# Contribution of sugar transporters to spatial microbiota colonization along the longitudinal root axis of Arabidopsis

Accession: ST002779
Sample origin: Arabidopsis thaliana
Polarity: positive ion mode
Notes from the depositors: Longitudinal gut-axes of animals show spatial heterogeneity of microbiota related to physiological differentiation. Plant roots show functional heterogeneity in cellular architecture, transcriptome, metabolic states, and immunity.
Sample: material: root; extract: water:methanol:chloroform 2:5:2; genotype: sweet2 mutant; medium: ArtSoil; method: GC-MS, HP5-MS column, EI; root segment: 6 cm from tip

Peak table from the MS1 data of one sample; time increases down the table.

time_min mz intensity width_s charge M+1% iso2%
12.67 169.0 1.1e3 1 - - -
12.68 271.0 4.6e3 2 - - -
12.68 272.0 1.8e3 1 - - -
12.68 408.1 1.1e3 2 1 34 -
12.68 221.0 1.9e3 6 - - -
12.69 451.1 1.3e3 1 1 30 21
12.74 197.0 1.1e3 2 - - -
12.75 174.1 2.8e3 2 - - -
12.79 66.9 2.4e3 11 - - -
12.79 197.0 1.2e3 3 - - -
12.81 219.0 1.6e3 3 - - -
12.81 233.0 1.3e3 2 - - -
12.82 189.0 4.0e3 2 - - -
12.82 205.0 2.5e3 3 - - -
12.82 277.1 2.0e3 2 1 32 -
12.82 160.0 1.7e3 2 - - -
12.82 190.0 1.1e3 2 - - -
12.82 307.2 8.2e3 2 1 29 18
12.83 187.0 2.9e3 2 - - -
12.83 95.0 1.2e3 3 - - -
12.83 129.0 3.1e3 3 - - -
12.83 169.0 2.3e3 2 - - -
12.83 139.0 1.8e3 3 - - -
12.83 238.9 1.2e3 2 - - -
12.83 303.1 2.0e3 2 - - -
12.83 185.0 1.1e3 4 - - -
12.84 204.0 4.3e3 2 - - -
12.84 416.1 1.4e3 2 1 40 -
12.84 333.1 1.1e3 1 1 33 -
12.85 156.1 7.8e3 2 - - -
12.85 155.1 6.2e3 2 - - -
12.85 84.0 2.7e3 3 - - -
12.85 83.0 2.5e3 3 - - -
12.85 157.0 2.4e3 2 - - -
12.85 90.0 2.1e3 2 - - -
12.85 229.0 2.0e3 2 - - -
12.86 158.0 1.7e3 2 - - -
12.86 243.0 2.1e3 2 - - -
12.87 220.0 1.4e3 2 - - -
12.89 268.1 1.0e4 2 1 26 14
12.89 181.0 1.4e3 2 - - -
12.90 116.0 3.1e3 3 - - -
12.90 166.0 2.6e3 2 - - -
12.90 224.0 1.3e3 2 - - -
12.90 199.1 8.2e3 2 1 18 -
12.90 279.1 2.0e3 3 - - -
12.91 128.0 3.6e3 3 - - -
12.91 261.1 1.8e3 2 - - -
12.91 163.0 1.1e3 2 - - -
12.91 273.0 1.1e3 2 - - -
12.91 129.0 1.0e4 2 - - -
12.91 307.0 1.4e3 2 - - -
12.91 171.0 1.3e3 2 - - -
12.91 245.0 1.3e3 1 - - -
12.92 221.1 5.5e3 3 1 24 11
12.92 145.0 2.7e3 2 - - -
12.92 288.1 2.6e3 1 1 31 20
12.92 306.1 2.5e3 2 - - -
12.92 165.0 2.2e3 3 - - -
12.92 205.0 1.8e3 3 - - -
12.92 275.1 3.9e3 2 1 28 -
12.92 203.0 1.6e3 2 - - -
12.95 66.9 2.9e3 6 - - -
12.95 348.1 1.5e3 2 1 38 29
12.95 143.0 1.4e3 6 - - -
12.96 84.1 6.6e3 2 - - -
12.96 189.0 5.9e3 2 1 21 -
12.96 231.0 2.7e3 2 - - -
12.96 111.1 2.1e3 2 - - -
12.96 102.0 2.0e3 3 - - -
12.96 160.0 9.1e3 2 - - -
12.96 96.0 2.4e3 3 - - -
12.96 179.1 2.2e3 2 - - -
12.96 82.0 2.0e3 2 - - -
12.96 95.0 1.8e3 2 - - -
12.96 230.1 1.8e3 2 - - -
12.96 259.0 1.7e3 2 - - -
12.96 125.0 1.7e3 2 - - -
12.96 109.0 1.6e3 3 - - -
12.96 226.9 1.4e3 2 - - -
12.96 138.0 1.4e3 2 - - -
12.96 362.2 1.3e3 2 1 37 -
12.96 152.0 1.1e3 2 - - -
12.96 156.1 4.3e3 2 - - -
12.96 321.1 4.2e3 2 1 31 19
12.96 83.1 3.0e3 3 - - -
12.96 137.1 2.8e3 2 - - -
12.96 161.0 2.4e3 2 - - -
12.96 81.0 2.1e3 3 - - -
12.96 180.1 1.9e3 2 1 20 -
12.96 305.1 1.8e3 2 - - -
12.96 151.0 1.6e3 3 - - -
12.96 274.0 1.3e3 2 - - -
12.97 123.0 3.3e3 2 - - -
12.97 232.1 1.5e3 2 - - -
12.97 233.1 1.2e3 2 - - -
12.97 394.0 1.2e3 2 - - -
12.97 124.0 1.2e3 2 - - -
12.97 293.1 1.1e3 3 - - -
12.98 245.0 1.9e3 3 - - -
12.99 345.1 3.8e3 2 1 37 23
12.99 255.0 3.7e3 2 - - -
12.99 257.1 1.5e3 2 - - -
12.99 309.1 1.2e3 2 - - -
12.99 360.1 1.1e3 1 - - -
12.99 256.0 1.2e3 1 - - -
13.00 319.1 1.3e3 4 - - -
13.01 307.1 1.5e3 2 1 31 -
13.02 86.0 4.7e3 2 - - -
13.02 84.0 3.7e3 2 - - -
13.02 98.0 3.1e3 2 - - -
13.02 139.0 2.1e3 2 - - -
13.02 236.0 1.5e3 1 - - -
13.02 112.0 1.4e3 2 - - -
13.02 114.1 8.7e3 2 - - -
13.02 267.0 2.6e3 2 1 23 20
13.02 224.0 1.8e3 2 1 26 -
13.02 252.0 1.2e3 2 - - -
13.02 272.1 1.1e3 2 - - -
13.03 85.0 2.9e3 3 - - -
13.03 243.1 7.5e3 2 - - -
13.03 143.0 6.7e3 1 1 18 24
13.03 161.0 5.8e3 2 1 13 26
13.03 101.0 5.5e3 3 - - -
13.03 116.0 3.8e3 2 - - -
13.03 142.0 3.6e3 2 - - -
13.03 81.0 3.5e3 2 - - -
13.03 273.0 2.2e3 1 1 19 20
13.03 183.0 1.9e3 2 - - -
13.03 169.0 1.8e3 1 - - -
13.03 151.9 1.1e3 2 - - -
13.04 117.0 8.7e3 2 - - -
13.04 155.0 3.5e3 2 - - -
13.04 171.0 3.5e3 1 - - -
13.04 317.1 3.2e3 1 1 35 -
13.04 245.1 2.8e3 2 1 26 18
13.04 177.0 2.2e3 2 - - -
13.04 159.0 1.9e3 2 - - -
13.04 332.2 1.9e3 2 - - -
13.04 231.0 1.9e3 1 - - -
13.04 305.1 1.7e3 1 1 34 -
13.04 215.0 1.4e3 1 - - -
13.04 199.0 1.4e3 2 - - -
13.04 111.0 1.1e3 3 - - -
13.04 260.1 4.0e3 2 - - -
13.04 157.0 2.4e3 5 - - -
13.04 244.1 2.4e3 2 - - -
13.04 261.1 1.6e3 2 - - -
13.04 170.0 1.2e3 2 - - -
13.06 242.2 6.6e3 2 - - -
13.06 70.0 3.2e3 5 - - -
13.06 208.9 1.1e3 2 - - -
13.07 369.1 2.4e3 2 1 40 20
13.07 326.9 1.6e3 2 - - -
13.07 295.1 5.0e3 2 1 33 18
13.07 281.0 4.3e3 2 1 29 24
13.08 340.9 2.3e3 2 1 27 -
13.08 355.0 1.1e3 2 - - -
13.08 269.0 1.2e3 2 - - -
13.09 217.1 4.1e3 2 - - -
13.10 66.9 1.9e3 3 - - -
13.13 197.1 1.6e3 6 - - -
13.16 66.9 2.1e3 7 - - -
13.18 416.1 2.0e3 2 - - -
13.18 285.1 1.1e3 2 1 26 -
13.19 430.2 1.8e3 1 1 32 -
13.25 163.0 2.4e3 2 - - -
13.25 304.1 1.1e3 2 - - -
13.25 230.1 2.2e3 2 - - -
13.25 231.0 1.7e3 2 - - -
13.25 159.0 1.6e3 2 - - -
13.25 227.1 1.0e4 2 1 27 -
13.25 157.0 9.3e3 2 - - -
13.25 317.1 9.2e3 2 1 33 -
13.25 278.1 4.7e3 2 - - -
13.25 143.0 3.3e3 3 - - -
13.25 177.0 2.4e3 2 - - -
13.25 188.1 2.4e3 2 - - -
13.25 334.1 2.1e3 2 - - -
13.25 158.0 2.0e3 3 - - -
13.25 222.0 1.4e3 2 - - -
13.25 144.0 1.4e3 3 - - -
13.26 190.0 8.4e3 2 - - -
13.26 229.1 7.6e3 2 - - -
13.26 116.0 6.1e3 3 - - -
13.26 89.0 5.9e3 3 - - -
13.26 333.1 4.8e3 2 - - -
13.26 422.2 4.1e3 2 1 45 23
13.26 175.0 3.9e3 3 - - -
13.26 291.1 3.7e3 2 1 33 27
13.26 305.1 3.7e3 2 - - -
13.26 135.0 2.6e3 3 - - -
13.26 88.0 2.1e3 3 - - -
13.26 81.0 1.7e3 3 - - -
13.26 271.1 1.7e3 2 - - -
13.26 170.0 1.6e3 2 - - -
13.26 102.0 6.3e3 3 - - -
13.26 306.1 4.8e3 2 - - -
13.26 100.0 3.8e3 3 - - -
13.26 113.0 2.9e3 3 - - -
13.26 279.1 2.9e3 2 1 23 -
13.26 145.0 2.4e3 2 - - -
13.26 161.0 2.1e3 2 - - -
13.26 90.0 1.9e3 3 - - -
13.26 395.1 1.8e3 2 1 42 22
13.26 142.0 1.8e3 3 - - -
13.26 99.0 1.7e3 4 - - -
13.26 83.0 1.3e3 4 - - -
13.26 154.0 4.4e3 2 - - -
13.26 185.0 1.9e3 3 - - -
13.26 114.0 1.7e3 3 - - -
13.26 201.0 1.3e3 3 - - -
13.27 91.0 2.3e3 3 - - -
13.27 93.0 2.3e3 3 - - -
13.27 160.0 2.2e3 3 - - -
13.27 63.0 2.1e3 3 - - -
13.27 62.0 1.1e3 3 - - -
13.27 63.9 1.4e3 4 - - -
13.27 64.9 1.1e3 3 - - -
13.27 153.0 1.6e3 3 - - -
13.27 174.1 5.2e3 2 - - -
13.30 257.1 2.4e3 2 - - -
13.34 217.1 4.5e3 2 - - -
13.34 302.0 2.3e3 2 1 31 22
13.35 89.0 3.4e3 3 - - -
13.35 172.0 1.3e3 2 - - -
13.35 392.2 3.4e3 2 1 36 26
13.35 276.0 1.4e3 3 - - -
13.37 271.2 2.2e3 2 1 29 17
13.38 295.0 2.0e3 2 1 28 -
13.39 305.1 1.1e3 2 - - -
13.41 394.1 1.5e3 3 - - -
13.41 205.1 4.9e3 2 1 24 -
13.41 333.1 1.1e3 2 - - -
13.42 217.0 4.4e3 3 - - -
13.42 189.0 1.4e3 3 - - -
13.43 88.0 1.9e3 3 - - -
13.43 145.0 1.2e3 3 - - -
13.43 161.0 3.5e3 2 - - -
13.43 104.0 2.4e3 3 - - -
13.43 345.1 1.9e3 2 - - -
13.43 267.0 1.2e3 3 - - -
13.48 66.9 2.6e3 16 - - -
13.48 187.0 1.5e3 3 - - -
13.48 260.0 1.7e3 2 - - -
13.48 259.1 5.5e3 2 - - -
13.49 349.1 4.4e3 3 1 28 14
13.51 171.0 6.7e3 2 - - -
13.51 243.1 5.8e3 2 - - -
13.51 186.0 2.7e3 2 - - -
13.51 307.1 6.4e3 2 1 31 17
13.51 393.1 2.0e3 4 - - -
13.51 321.9 1.5e3 2 - - -
13.52 394.2 6.2e3 2 1 43 22
13.52 189.0 5.5e3 3 - - -
13.52 319.1 5.3e3 2 1 34 24
13.52 305.1 2.6e3 2 - - -
13.52 277.1 1.7e3 2 - - -
13.52 306.1 1.6e3 2 - - -
13.52 322.1 1.6e3 2 1 29 -
13.52 421.1 1.2e3 2 1 42 -
13.52 511.2 1.5e3 2 1 46 -
13.52 117.0 8.4e3 6 - - -
13.52 387.1 1.4e3 2 1 40 -
13.53 315.0 4.2e3 2 1 33 -
13.53 370.1 3.2e3 2 1 24 15
13.53 211.0 3.3e3 3 - - -
13.53 445.1 2.9e3 1 1 39 25
13.53 341.0 1.9e3 2 1 28 -
13.53 328.0 1.2e3 2 - - -
13.53 241.0 1.2e3 4 - - -
13.53 101.0 6.5e3 4 - - -
13.53 256.0 1.8e3 2 - - -
13.55 276.1 2.7e3 2 - - -
13.55 89.0 4.0e3 4 - - -
13.55 173.1 3.6e3 2 - - -
13.55 118.0 2.0e3 5 - - -
13.55 90.0 1.8e3 3 - - -
13.56 230.1 9.2e3 2 - - -
13.56 301.1 8.3e3 2 - - -
13.56 132.0 7.2e3 3 - - -
13.56 188.1 6.0e3 2 - - -
13.56 362.2 6.0e3 2 1 35 19
13.56 302.1 5.9e3 2 - - -
13.56 392.2 5.6e3 2 - - -
13.56 84.0 5.3e3 3 - - -
13.56 154.1 4.3e3 3 - - -
13.56 140.0 3.7e3 2 - - -
13.56 112.0 3.3e3 2 - - -
13.56 303.1 2.6e3 3 - - -
13.56 174.0 2.2e3 2 - - -
13.56 167.0 1.7e3 2 - - -
13.56 161.0 1.2e3 4 - - -
13.56 204.1 9.8e3 2 - - -
13.56 130.0 9.3e3 3 - - -
13.56 116.0 8.5e3 2 - - -
13.56 115.0 8.3e3 2 - - -
13.56 142.0 7.1e3 2 - - -
13.56 273.1 6.7e3 2 1 30 17
13.56 83.0 5.4e3 3 - - -
13.56 344.1 5.1e3 2 - - -
13.56 216.1 4.7e3 2 - - -
13.56 228.1 4.5e3 2 - - -
13.56 272.1 4.0e3 2 - - -
13.56 61.0 3.8e3 4 - - -
13.56 172.0 3.6e3 2 - - -
13.56 102.0 3.1e3 4 - - -
13.56 86.0 2.6e3 3 - - -
13.56 135.0 2.6e3 5 - - -
13.56 70.0 2.5e3 4 - - -
13.56 98.0 2.4e3 3 - - -
13.56 202.0 1.9e3 2 - - -
13.56 153.0 1.8e3 2 - - -
13.56 141.0 1.7e3 4 - - -
13.56 214.0 1.7e3 2 - - -
13.56 190.0 1.6e3 6 - - -
13.56 213.0 1.6e3 3 - - -
13.56 212.0 1.3e3 3 - - -
13.56 329.1 1.3e3 4 - - -
13.56 72.0 7.6e3 4 - - -
13.56 258.1 3.9e3 3 - - -
13.56 159.0 3.0e3 3 - - -
13.56 99.0 2.4e3 3 - - -
13.56 200.0 1.4e3 2 - - -
13.56 201.0 1.2e3 3 - - -
13.56 223.0 1.1e3 2 - - -
13.57 231.1 4.4e3 2 - - -
13.57 244.1 4.0e3 2 - - -
13.57 291.1 3.5e3 3 - - -
13.57 144.0 2.9e3 2 - - -
13.57 183.0 1.8e3 2 - - -
13.57 151.0 1.6e3 5 - - -
13.57 143.0 5.7e3 2 - - -
13.57 113.0 5.1e3 3 - - -
13.57 221.0 4.4e3 2 - - -
13.57 177.0 1.9e3 2 - - -
13.57 175.0 1.7e3 4 - - -
13.57 111.0 1.5e3 3 - - -
13.57 185.0 1.3e3 3 - - -
13.57 169.0 6.3e3 2 1 22 -
13.57 243.1 5.7e3 2 - - -
13.57 163.0 3.2e3 2 - - -
13.57 318.1 2.7e3 2 - - -
13.57 255.0 2.6e3 2 - - -
13.57 317.1 2.5e3 2 - - -
13.57 319.1 2.4e3 2 - - -
13.57 215.0 2.3e3 2 - - -
13.57 81.0 1.9e3 2 - - -
13.57 271.0 1.7e3 2 - - -
13.57 435.2 1.5e3 1 1 42 29
13.58 331.0 3.9e3 3 - - -
13.58 345.1 3.5e3 2 - - -
13.58 119.0 2.8e3 4 - - -
13.58 346.1 2.1e3 3 - - -
13.58 332.0 1.7e3 2 - - -
13.58 309.1 1.1e3 2 - - -
13.58 269.0 1.1e3 2 - - -
13.58 165.0 1.1e3 3 - - -
13.59 253.0 8.8e3 2 1 27 -
13.61 292.1 6.5e3 2 - - -
13.62 294.1 1.2e3 2 - - -
13.62 277.0 1.2e3 2 - - -
13.62 293.1 2.4e3 2 - - -
13.62 333.1 1.7e3 3 1 32 28
13.62 246.0 1.4e3 2 - - -
13.63 204.1 6.9e3 2 - - -
13.63 206.1 1.2e3 2 - - -
13.64 161.0 1.2e3 2 - - -
13.64 247.1 3.8e3 2 1 23 -
13.67 66.9 2.4e3 16 - - -
13.67 199.0 1.6e3 2 - - -
13.68 185.0 1.6e3 3 - - -
13.68 109.0 1.4e3 2 - - -
13.68 201.1 6.8e3 2 1 19 -
13.68 152.0 3.8e3 2 - - -
13.68 83.0 2.5e3 3 - - -
13.68 111.0 1.9e3 2 - - -
13.68 171.0 1.7e3 2 - - -
13.68 183.0 1.5e3 2 - - -
13.68 197.0 1.1e3 2 - - -
13.68 273.0 1.1e3 2 - - -
13.68 317.1 1.0e4 2 1 22 13
13.68 221.0 5.8e3 1 1 25 11
13.68 251.0 3.4e3 1 - - -
13.68 188.0 3.2e3 2 - - -
13.68 104.0 2.0e3 2 - - -
13.68 140.0 1.8e3 2 - - -
13.68 151.0 1.8e3 2 - - -
13.68 153.0 1.4e3 2 - - -
13.68 124.0 1.1e3 2 - - -
13.69 257.1 3.8e3 3 1 28 23
13.69 193.0 1.4e3 2 - - -
13.69 310.0 1.3e3 1 - - -
13.69 97.0 2.6e3 5 - - -
13.69 220.0 1.5e3 2 - - -
13.74 307.1 1.6e3 2 1 33 27
13.74 333.1 1.3e3 2 1 28 22
13.74 305.0 1.2e3 3 - - -
13.74 292.1 8.1e3 2 1 28 14
13.74 277.0 1.3e3 3 - - -
